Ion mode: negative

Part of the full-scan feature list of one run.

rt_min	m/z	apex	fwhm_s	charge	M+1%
4.13	737.139	2.8e1	9	-	-
4.13	145.891	2.2e1	8	-	-
4.13	535.656	1.2e1	4	-	-
4.18	166.884	2.4e1	9	-	-
4.18	270.854	2.2e1	9	-	-
4.18	140.893	1.8e1	13	-	-
4.20	752.975	3.1e1	8	-	-
4.34	144.891	2.6e1	8	-	-
4.35	362.718	2.8e1	5	-	-
4.35	140.895	2.7e1	9	-	-
4.35	238.862	2.2e1	9	-	-
4.37	301.775	3.1e1	8	-	-
4.37	137.002	2.1e1	9	-	-
4.37	148.897	2.0e1	9	-	-
4.39	310.771	2.9e1	9	-	-
4.40	250.935	2.8e1	8	-	-
4.47	242.849	3.7e1	12	-	-
4.47	244.851	3.2e1	31	-	-
4.52	299.783	3.0e1	8	-	-
4.54	310.777	3.2e1	9	-	-
4.54	450.658	2.6e1	8	-	-
4.54	148.898	1.9e1	14	-	-
4.54	247.932	1.5e1	7	-	-
4.56	301.776	3.3e1	5	-	-
4.61	491.023	2.6e1	10	-	-
4.64	669.058	3.4e1	5	-	-
4.64	250.932	3.3e1	11	-	-
4.64	718.978	2.6e1	6	-	-
4.64	163.886	1.8e1	10	-	-
4.64	738.028	1.3e1	9	-	-
4.66	724.003	2.9e1	6	-	-
4.68	143.890	2.9e1	13	-	-
4.69	102.934	1.6e1	7	-	-
4.71	301.780	3.5e1	6	-	-
4.71	246.848	3.2e1	14	-	-
4.71	344.839	2.2e1	12	-	-
4.73	307.775	3.7e1	8	-	-
4.73	216.815	1.5e1	7	-	-
4.74	142.890	2.2e1	16	-	-
4.74	187.881	1.5e1	8	-	-
4.76	363.711	2.4e1	7	-	-
4.78	140.895	3.4e1	32	-	-
4.80	299.777	2.5e1	11	-	-
4.80	101.965	1.6e1	11	-	-
4.81	542.722	1.0e1	7	-	-
4.83	296.783	2.3e1	20	-	-
4.83	236.863	1.6e1	7	-	-
4.85	340.841	2.1e1	5	-	-
4.86	518.127	3.1e1	5	-	-
4.86	401.794	2.0e1	34	-	-
4.86	312.777	1.6e1	10	-	-
4.86	484.672	1.2e1	11	-	-
4.86	174.890	1.1e1	6	-	-
4.88	389.110	2.9e1	6	-	-
4.90	220.817	2.7e1	8	-	-
4.90	217.821	1.9e1	18	-	-
4.91	202.884	1.9e1	5	-	-
4.93	148.894	2.3e1	30	-	-
4.93	188.878	1.9e1	15	-	-
4.95	246.926	3.1e1	28	-	-
4.95	392.803	1.7e1	8	-	-
4.95	256.825	1.7e1	11	-	-
4.97	310.775	3.4e1	12	-	-
4.97	362.720	3.2e1	21	-	-
4.97	145.893	2.3e1	44	-	-
4.98	1001.112	3.0e1	7	-	-
4.98	218.821	1.8e1	16	-	-
5.00	298.789	2.4e1	4	-	-
5.00	494.725	2.2e1	7	-	-
5.03	301.774	3.0e1	20	-	-
5.03	299.780	2.5e1	13	-	-
5.03	997.111	2.1e1	6	-	-
5.03	320.742	1.4e1	8	-	-
5.05	594.539	1.2e1	7	-	-
5.07	664.060	3.6e1	5	-	-
5.07	216.822	2.6e1	11	-	-
5.07	659.056	2.5e1	6	-	-
5.07	366.719	2.4e1	11	-	-
5.07	239.857	1.8e1	8	-	-
5.08	997.225	2.9e1	7	-	-
5.08	184.888	1.3e1	5	-	-
5.10	190.881	2.7e1	42	-	-
5.10	220.823	2.7e1	5	-	-
5.10	448.670	2.5e1	12	-	-
5.10	234.864	1.3e1	5	-	-
5.10	572.676	1.1e1	6	-	-
5.12	429.786	2.3e1	7	-	-
5.12	101.963	1.2e1	14	-	-
5.14	301.772	3.1e1	7	-	-
5.14	166.885	1.5e1	24	-	-
5.17	244.849	2.9e1	11	-	-
5.17	531.704	1.9e1	7	-	-
5.17	316.852	1.1e1	7	-	-
5.19	312.772	1.8e1	10	-	-
5.20	116.923	2.3e1	36	-	-
5.24	140.893	2.8e1	13	-	-
5.24	187.882	1.6e1	22	-	-
5.29	137.003	2.7e1	59	-	-
5.29	340.845	1.8e1	14	-	-
5.29	503.136	1.6e1	8	-	-
